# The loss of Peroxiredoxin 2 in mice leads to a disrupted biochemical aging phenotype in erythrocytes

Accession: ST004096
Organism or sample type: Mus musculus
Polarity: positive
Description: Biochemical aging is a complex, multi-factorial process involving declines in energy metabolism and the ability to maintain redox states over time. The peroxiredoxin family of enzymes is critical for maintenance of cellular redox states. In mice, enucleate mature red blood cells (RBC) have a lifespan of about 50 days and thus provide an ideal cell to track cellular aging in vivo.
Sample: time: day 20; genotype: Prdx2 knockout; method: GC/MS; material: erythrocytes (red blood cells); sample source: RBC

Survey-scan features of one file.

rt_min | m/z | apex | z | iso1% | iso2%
7.07 | 206.2 | 9.7e4 | - | - | -
7.08 | 99.1 | 9.0e4 | - | - | -
7.08 | 57.2 | 7.5e4 | - | - | -
7.09 | 69.0 | 1.2e5 | - | - | -
7.09 | 209.2 | 8.7e4 | - | - | -
7.10 | 98.2 | 9.1e4 | - | - | -
7.10 | 82.0 | 8.6e4 | - | - | -
7.10 | 110.2 | 7.7e4 | - | - | -
7.10 | 68.1 | 7.7e4 | - | - | -
7.10 | 56.1 | 1.8e5 | - | - | -
7.10 | 111.0 | 1.5e5 | - | - | -
7.10 | 97.1 | 7.7e4 | - | - | -
7.10 | 296.2 | 7.4e4 | - | - | -
7.10 | 70.1 | 7.0e4 | - | - | -
7.10 | 76.1 | 7.8e4 | - | - | -
7.10 | 120.1 | 6.3e4 | - | - | -
7.11 | 219.2 | 3.1e5 | - | - | -
7.11 | 117.1 | 2.0e5 | - | - | -
7.11 | 291.1 | 1.2e5 | - | - | -
7.11 | 133.1 | 9.8e4 | - | - | -
7.11 | 100.0 | 9.5e4 | - | - | -
7.11 | 128.3 | 8.0e4 | - | - | -
7.11 | 101.1 | 1.2e5 | 1 | 15 | -
7.11 | 148.1 | 1.0e5 | - | - | -
7.11 | 221.2 | 1.0e5 | - | - | -
7.11 | 193.2 | 6.3e4 | - | - | -
7.12 | 146.5 | 1.0e5 | - | - | -
7.12 | 85.3 | 7.6e4 | - | - | -
7.12 | 115.1 | 6.3e4 | - | - | -
7.12 | 86.2 | 3.1e5 | 1 | 11 | -
7.12 | 58.1 | 7.4e4 | - | - | -
7.13 | 205.7 | 9.3e4 | - | - | -
7.15 | 191.1 | 9.2e4 | - | - | -
7.17 | 146.6 | 1.0e5 | - | - | -
7.17 | 311.1 | 9.2e4 | - | - | -
7.18 | 281.1 | 1.3e5 | - | - | -
7.18 | 209.2 | 1.3e5 | - | - | -
7.18 | 223.1 | 8.7e4 | - | - | -
7.18 | 89.1 | 7.6e4 | - | - | -
7.18 | 193.0 | 7.4e4 | - | - | -
7.19 | 221.2 | 6.4e4 | - | - | -
7.19 | 133.0 | 9.4e4 | - | - | -
7.20 | 75.2 | 1.7e5 | - | - | -
7.20 | 86.2 | 2.1e5 | - | - | -
7.21 | 74.3 | 8.2e4 | - | - | -
7.21 | 148.3 | 7.1e4 | - | - | -
7.23 | 148.1 | 8.0e4 | - | - | -
7.23 | 192.1 | 6.4e4 | - | - | -
7.24 | 74.1 | 1.2e5 | - | - | -
7.24 | 125.1 | 1.3e5 | - | - | -
7.24 | 97.1 | 9.0e4 | - | - | -
7.24 | 96.1 | 7.7e4 | - | - | -
7.24 | 146.1 | 6.7e4 | - | - | -
7.25 | 282.2 | 2.3e5 | 1 | 26 | 19
7.25 | 72.3 | 1.9e5 | - | - | -
7.25 | 213.3 | 9.5e4 | 1 | 20 | -
7.25 | 267.2 | 9.0e4 | - | - | -
7.25 | 56.1 | 8.0e4 | - | - | -
7.25 | 205.4 | 7.1e4 | - | - | -
7.25 | 55.0 | 6.4e4 | - | - | -
7.26 | 112.2 | 1.1e5 | - | - | -
7.28 | 206.0 | 1.0e5 | - | - | -
7.28 | 58.2 | 1.3e5 | - | - | -
7.29 | 373.2 | 2.4e5 | 1 | 28 | 14
7.30 | 66.0 | 8.1e4 | - | - | -
7.30 | 59.2 | 7.1e4 | - | - | -
7.30 | 74.4 | 7.6e4 | - | - | -
7.30 | 221.2 | 7.5e4 | - | - | -
7.30 | 149.1 | 7.3e4 | - | - | -
7.31 | 86.1 | 8.5e4 | - | - | -
7.32 | 206.6 | 2.0e5 | - | - | -
7.32 | 114.2 | 7.8e4 | - | - | -
7.32 | 270.2 | 6.5e4 | - | - | -
7.33 | 146.5 | 8.7e4 | - | - | -
7.34 | 68.7 | 6.5e4 | - | - | -
7.35 | 280.9 | 1.1e5 | - | - | -
7.36 | 86.1 | 1.5e5 | 1 | 11 | -
7.37 | 206.1 | 8.6e4 | - | - | -
7.38 | 149.1 | 7.0e4 | - | - | -
7.39 | 244.1 | 7.2e4 | - | - | -
7.39 | 148.2 | 8.6e4 | - | - | -
7.39 | 243.2 | 6.4e4 | - | - | -
7.40 | 191.0 | 6.9e4 | - | - | -
7.41 | 77.2 | 1.1e5 | - | - | -
7.41 | 124.3 | 1.2e5 | - | - | -
7.41 | 56.3 | 9.9e4 | - | - | -
7.41 | 125.2 | 1.5e5 | - | - | -
7.41 | 96.2 | 8.9e4 | - | - | -
7.41 | 68.0 | 8.3e4 | - | - | -
7.41 | 55.9 | 8.1e4 | - | - | -
7.41 | 70.1 | 6.7e4 | - | - | -
7.42 | 133.0 | 7.6e4 | - | - | -
7.43 | 208.1 | 1.6e5 | - | - | -
7.44 | 66.1 | 7.4e4 | - | - | -
7.45 | 206.4 | 1.2e5 | - | - | -
7.46 | 59.1 | 6.9e4 | - | - | -
7.46 | 76.6 | 6.7e4 | - | - | -
7.46 | 133.3 | 6.5e4 | - | - | -
7.48 | 71.9 | 7.8e4 | - | - | -
7.49 | 74.1 | 8.2e4 | - | - | -
